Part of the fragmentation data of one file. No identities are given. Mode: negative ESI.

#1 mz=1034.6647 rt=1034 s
786.1384  100
791.3659  84
343.1913  83
789.7559  81
87.8900  73

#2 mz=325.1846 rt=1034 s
325.1847  100
183.0125  3
267.2350  1

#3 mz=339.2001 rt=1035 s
339.2001  100
218.9328  4
318.6933  4
96.9700  4
200.9225  3
302.8699  3
285.3164  3
145.1622  3
86.9262  3
132.0214  3
143.0439  3

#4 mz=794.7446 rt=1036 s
526.7468  100
544.7563  87
96.9695  63
562.7669  55
580.7794  32
464.7840  24
598.7897  21
442.8088  21
198.9166  16
78.9591  15
424.7964  15
360.3121  14

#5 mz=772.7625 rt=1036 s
442.8072  100
478.8296  74
460.8187  63
424.7961  53
96.9696  52
576.8045  32
176.9360  16
194.9466  16
522.7793  14
540.7798  13
558.7932  11
216.9285  9
350.1778  8
763.4001  8

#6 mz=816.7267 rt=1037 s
566.7410  100
584.7501  59
96.9694  39
538.2682  36
792.2482  35
631.4451  34
389.0148  33
285.7234  30
509.7693  29
432.4285  27
229.2306  25
81.9820  25
83.9393  24

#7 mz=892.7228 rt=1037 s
598.7907  100
544.7580  62
580.7751  38
562.7675  25
96.9694  25
203.8481  20
348.1347  18
102.0486  18
590.9476  17
186.9308  16
194.9472  16
68.9497  13

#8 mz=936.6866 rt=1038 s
265.1075  100
788.2390  83
383.8736  79
348.9176  78
168.2159  68

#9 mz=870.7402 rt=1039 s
460.8178  100
478.8298  95
442.8076  89
576.8038  87
96.9690  51
104.9232  44
194.9467  44
110.9155  43
176.9367  43
109.0253  38

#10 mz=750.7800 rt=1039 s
456.8466  100
420.8250  50
96.9694  20
176.9361  19
438.8366  19
318.8780  19
216.9283  13
402.8127  13
399.9295  11
100.9798  10
336.8853  9
78.9589  9
369.3271  8
79.9004  8
80.9982  8
54.0208  7

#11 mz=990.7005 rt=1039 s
598.7894  100
544.7555  45
310.3125  25
359.0453  24
816.3062  21
230.9030  19
158.8229  19

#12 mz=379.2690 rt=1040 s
139.0069  100
244.2406  48
347.8647  48
67.0419  45
207.1386  44
67.0097  44

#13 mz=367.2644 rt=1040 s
367.2652  100
205.1599  10
149.0968  7
113.1089  5
66.0942  3

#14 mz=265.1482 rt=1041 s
265.1481  100
96.9601  28
144.9923  2
150.8973  1
111.9834  1

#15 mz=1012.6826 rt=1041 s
584.7534  100
566.7424  76
718.7506  74
96.9698  70
517.4740  59
174.8222  54
361.3993  51
186.7955  50
400.4331  49
84.1010  47

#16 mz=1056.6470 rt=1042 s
726.6891  100
744.7072  96
265.8320  86
715.0468  79
289.0609  73
121.9257  69
273.2589  69
255.1904  68
250.0381  64

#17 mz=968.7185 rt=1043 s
478.8309  100
576.7983  99
460.8160  89
364.3775  82
135.1309  72
136.1198  69

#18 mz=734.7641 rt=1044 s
96.9696  100
198.9179  27
176.9353  23
78.9587  23
216.9295  22
88.9905  20
548.5447  20
480.5598  20
140.1382  19
93.9463  16

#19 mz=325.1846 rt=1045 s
325.1848  100
183.0119  2
202.8792  1
314.6833  1
168.8098  1
67.0728  1

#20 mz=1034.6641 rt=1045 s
722.7118  100
704.7034  45
833.0311  37
727.1431  35
266.1839  32
100.8884  28
87.8734  26
72.9170  26
142.1083  26
79.1149  25
127.0767  25
75.9198  24

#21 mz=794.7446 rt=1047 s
544.7549  100
526.7455  93
598.7877  61
580.7784  60
562.7658  59
96.9697  53
464.7882  53
216.9285  22
482.8008  21
443.7195  17
148.1195  14
312.9440  14
582.3135  14
162.1850  13
199.9289  12

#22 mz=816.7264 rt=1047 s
566.7382  100
602.7619  72
584.7422  51
548.7324  45
369.0097  26
96.9695  26
348.8000  23

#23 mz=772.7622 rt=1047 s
442.8085  100
460.8193  76
478.8298  71
194.9470  34
96.9699  29
522.7694  17
176.9364  17
424.7990  13
576.8039  13
558.7996  11
746.8916  10
460.8756  8
234.0839  8
329.2352  8

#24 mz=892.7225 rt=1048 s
598.7897  100
544.7558  96
580.7771  36
96.9696  30
562.7653  29
542.4135  27
540.6581  26
464.7913  24
644.7042  22
550.5599  22
235.7915  22
100.0103  21
82.9094  19

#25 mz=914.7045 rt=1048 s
566.7372  100
96.9695  40
620.7679  39
664.7183  38
584.7487  34
710.0822  28
270.7871  28
395.0439  27
602.7625  27

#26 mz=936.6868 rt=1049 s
668.6833  100
704.7112  92
96.9695  70
722.7283  64
538.9059  61
126.0325  54
182.0468  54
456.7481  53
679.4476  53

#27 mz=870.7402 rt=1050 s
478.8275  100
460.8184  87
442.8061  86
194.9464  65
269.0689  53
576.8071  51
79.8988  50
274.7654  41

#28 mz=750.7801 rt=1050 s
456.8479  100
420.8234  65
438.8358  55
216.9285  17
168.9649  16
96.9697  15
418.4265  14
194.9474  13
65.0295  10

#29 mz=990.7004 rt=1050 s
598.7882  100
544.7570  45
696.7635  40
563.0510  34
471.9483  33
634.7300  31
942.5699  29
510.5425  29

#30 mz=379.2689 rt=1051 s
183.5110  100
192.0085  91
95.1859  79
145.1470  79
62.6768  79
56.6102  78
59.7757  77
74.1063  76
62.3164  69

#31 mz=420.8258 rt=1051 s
91.3164  100
80.9650  90
319.5902  21
392.2644  19
348.7501  19
107.6491  19
278.6338  19
281.5280  17
118.4171  17
66.3511  16
112.3362  16
73.7763  15
71.4248  15

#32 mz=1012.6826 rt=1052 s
253.1893  100
718.7412  100
790.9573  99
804.5966  92
96.9699  90
541.4034  90
106.8669  83
280.1540  81
98.8884  73

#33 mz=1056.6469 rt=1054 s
762.7144  100
812.2686  79
363.2388  71
96.9689  69
163.9423  69
447.5009  66
204.8444  66
301.6934  64

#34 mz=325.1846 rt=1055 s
325.1846  100
183.0122  4
211.1680  1
101.1142  1
68.9866  1

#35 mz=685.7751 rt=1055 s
96.9697  100
78.9588  19
588.5058  17
331.6849  15
176.9368  15
254.0893  14
137.8287  13

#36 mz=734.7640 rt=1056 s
96.9696  100
216.9284  41
176.9361  38
198.9176  35
714.9383  29
542.9904  23
187.1660  22
97.0805  21
60.9239  17

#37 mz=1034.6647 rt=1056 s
668.6895  100
890.4838  79
172.0923  78
227.1378  66
257.8646  62

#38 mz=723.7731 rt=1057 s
96.9696  100
194.9468  32
176.9368  23
660.2409  17
85.0279  15

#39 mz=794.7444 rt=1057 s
544.7584  100
526.7436  71
580.7794  66
562.7657  58
96.9695  28
464.7870  27
442.8085  24
598.7883  23
216.9282  18
126.9329  15
198.9178  15
356.7614  15
549.1696  15
431.5130  14
217.7925  13

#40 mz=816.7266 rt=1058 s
566.7380  100
602.7654  50
96.9697  39
664.7275  27
727.2853  25
78.9591  22
149.9592  20
94.9915  20

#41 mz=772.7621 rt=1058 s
478.8276  100
442.8109  84
460.8206  82
424.7964  48
96.9698  33
558.7942  33
522.7758  17
576.8068  12
194.9460  10
176.9356  10
318.8771  10
343.2745  9
110.9692  9
370.7183  9
65.0772  8
87.8856  7
89.9959  7

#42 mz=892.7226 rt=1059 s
544.7543  100
598.7890  43
526.7443  37
96.9696  36
580.7759  32
308.7195  21
619.1547  20
130.9549  16
117.1189  16

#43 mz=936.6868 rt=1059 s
650.6773  100
686.6923  96
668.6865  79
588.7318  77
704.7441  75
722.7086  70
261.0795  64
341.7295  61
400.8025  61
572.3499  60
96.9699  59
247.9949  58
146.8806  56
222.8516  54
118.0710  53

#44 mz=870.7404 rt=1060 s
442.8059  100
478.8323  78
714.0900  71
576.8068  69
460.8188  67
136.0858  59
588.3307  58
96.9695  55
215.8120  55
112.1342  54
71.1030  50
71.0623  48

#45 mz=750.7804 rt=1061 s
456.8448  100
420.8248  51
438.8377  48
402.8138  21
194.9461  15
96.9695  15
130.8616  13
537.3678  11
612.9608  11
216.9299  11
524.4080  11
58.9007  8

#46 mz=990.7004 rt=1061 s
598.7877  100
544.7565  91
176.9360  58
537.2083  57
795.6581  56
798.5433  54
87.8848  51

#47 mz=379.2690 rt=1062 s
139.0069  100
228.6379  73
223.7054  65
201.5392  64
150.7695  62
59.9840  61
68.0629  58
59.7994  55
53.2705  51

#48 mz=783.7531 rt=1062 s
96.9695  100
194.9464  37
176.9360  31
335.8186  30
164.0742  29
753.4958  27
273.2520  25
286.0448  24
156.1880  22

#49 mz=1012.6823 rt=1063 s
718.7442  100
566.7410  71
584.7573  57
96.9697  56
709.9392  53
327.0912  53
826.0574  52
332.7546  51
543.1119  51

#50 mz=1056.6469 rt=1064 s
945.1133  100
583.0765  97
237.8303  95
915.2479  95
548.2112  88
100.0332  85
266.3203  83
108.0504  75
221.9392  73

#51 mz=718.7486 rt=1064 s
146.6356  100
310.9000  99
123.2744  95
64.6294  86
74.8748  85
105.0652  82
73.2471  81

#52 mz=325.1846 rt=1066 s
325.1848  100
183.0130  1
227.9003  1
73.0705  1
52.9192  1

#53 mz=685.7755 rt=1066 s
96.9699  100
176.9367  20
194.9459  17
78.9587  16
304.2263  15
233.1618  12
195.2342  11
101.8856  10

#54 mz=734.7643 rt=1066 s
96.9699  100
194.9476  33
176.9370  22
78.9589  21
198.9189  20
480.4069  17
300.8687  14
58.8968  14
189.2402  14
144.1478  14
100.0924  13

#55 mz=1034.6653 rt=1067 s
91.3165  100
740.7381  45
953.9226  35

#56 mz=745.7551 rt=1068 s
96.9696  100
78.9587  28
176.9378  25
270.7944  23
216.9282  23
581.1560  19
479.5005  18
73.9776  17
137.1734  17
125.1609  17
163.2145  17
168.0048  17
82.0581  17
492.8214  16

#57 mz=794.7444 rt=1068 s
96.9699  100
544.7558  99
580.7751  61
562.7648  56
464.7901  33
598.7881  32
216.9285  32
78.9588  29
526.7449  27
482.7990  27
176.9358  21
697.9405  18
424.7967  17
339.9168  17
373.9160  16
122.0686  14

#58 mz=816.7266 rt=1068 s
566.7377  100
584.7481  57
602.7600  56
96.9698  50
469.0855  29
78.9588  29
142.1896  29
112.9624  25
179.1888  25
124.0715  23

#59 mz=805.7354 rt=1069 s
96.9697  100
198.9187  27
194.9474  18
218.8201  15
388.0616  15
280.7358  14

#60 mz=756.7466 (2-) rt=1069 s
198.9181  100
216.9294  52
176.9367  38
835.0224  37
437.8087  30
515.2497  29
229.4254  27
165.3311  26
121.5572  25

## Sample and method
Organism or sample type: Homo sapiens
Mass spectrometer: Thermo Q Exactive Orbitrap
Preparation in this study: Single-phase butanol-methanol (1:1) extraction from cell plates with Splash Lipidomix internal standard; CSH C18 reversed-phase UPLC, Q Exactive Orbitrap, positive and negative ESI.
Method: negative polarity, reversed-phase C18
Extract: butanol-methanol (1:1)
Strain: LNCaP AI
Material: LNCaP AI cells
Run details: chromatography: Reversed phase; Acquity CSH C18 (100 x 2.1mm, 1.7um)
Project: THEM6-mediated lipid remodelling sustains stress resistance in cancer
Accession: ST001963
